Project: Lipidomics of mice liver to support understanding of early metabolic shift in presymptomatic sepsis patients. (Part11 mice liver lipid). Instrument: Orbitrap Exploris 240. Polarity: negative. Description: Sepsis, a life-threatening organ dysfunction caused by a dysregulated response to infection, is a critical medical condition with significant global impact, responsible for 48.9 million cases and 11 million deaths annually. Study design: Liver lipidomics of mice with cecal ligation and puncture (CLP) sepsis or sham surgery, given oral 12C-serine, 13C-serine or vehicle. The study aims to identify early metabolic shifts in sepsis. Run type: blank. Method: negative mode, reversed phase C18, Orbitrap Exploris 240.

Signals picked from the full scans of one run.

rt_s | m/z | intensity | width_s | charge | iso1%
456 | 447.849 | 3.4e4 | 7 | - | -
456 | 217.850 | 3.2e4 | 23 | - | -
456 | 310.905 | 3.1e4 | 9 | - | -
456 | 299.919 | 2.9e4 | 19 | - | -
456 | 618.221 | 2.6e4 | 9 | - | -
457 | 520.832 | 4.1e4 | 5 | - | -
458 | 504.803 | 3.0e4 | 11 | - | -
458 | 622.789 | 2.6e4 | 3 | - | -
458 | 318.852 | 2.9e4 | 35 | - | -
458 | 616.839 | 2.8e4 | 28 | - | -
458 | 424.843 | 2.6e4 | 5 | - | -
459 | 582.818 | 3.8e4 | 29 | - | -
459 | 684.826 | 3.7e4 | 18 | - | -
459 | 667.140 | 2.8e4 | 5 | - | -
459 | 571.851 | 2.6e4 | 4 | - | -
460 | 634.761 | 2.6e4 | 4 | - | -
460 | 718.786 | 3.6e4 | 33 | - | -
461 | 875.160 | 4.1e4 | 9 | - | -
462 | 625.802 | 3.5e4 | 20 | - | -
462 | 588.820 | 4.3e4 | 6 | - | -
463 | 496.103 | 2.7e4 | 10 | - | -
464 | 650.801 | 4.1e4 | 21 | - | -
464 | 848.747 | 3.1e4 | 21 | - | -
464 | 656.808 | 2.8e4 | 13 | - | -
464 | 243.947 | 2.6e4 | 7 | - | -
465 | 299.919 | 2.7e4 | 34 | - | -
466 | 780.760 | 3.1e4 | 31 | - | -
466 | 572.850 | 3.5e4 | 7 | - | -
466 | 324.882 | 2.6e4 | 10 | - | -
468 | 216.937 | 3.0e4 | 21 | - | -
468 | 362.934 | 4.5e4 | 15 | - | -
468 | 758.765 | 3.8e4 | 35 | - | -
468 | 306.909 | 2.9e4 | 7 | - | -
469 | 222.985 | 4.7e4 | 35 | - | -
469 | 500.845 | 3.1e4 | 21 | - | -
469 | 371.901 | 3.1e4 | 21 | - | -
469 | 630.804 | 2.7e4 | 15 | - | -
470 | 587.836 | 3.0e4 | 7 | - | -
470 | 250.980 | 2.8e4 | 24 | - | -
470 | 230.766 | 2.6e4 | 18 | - | -
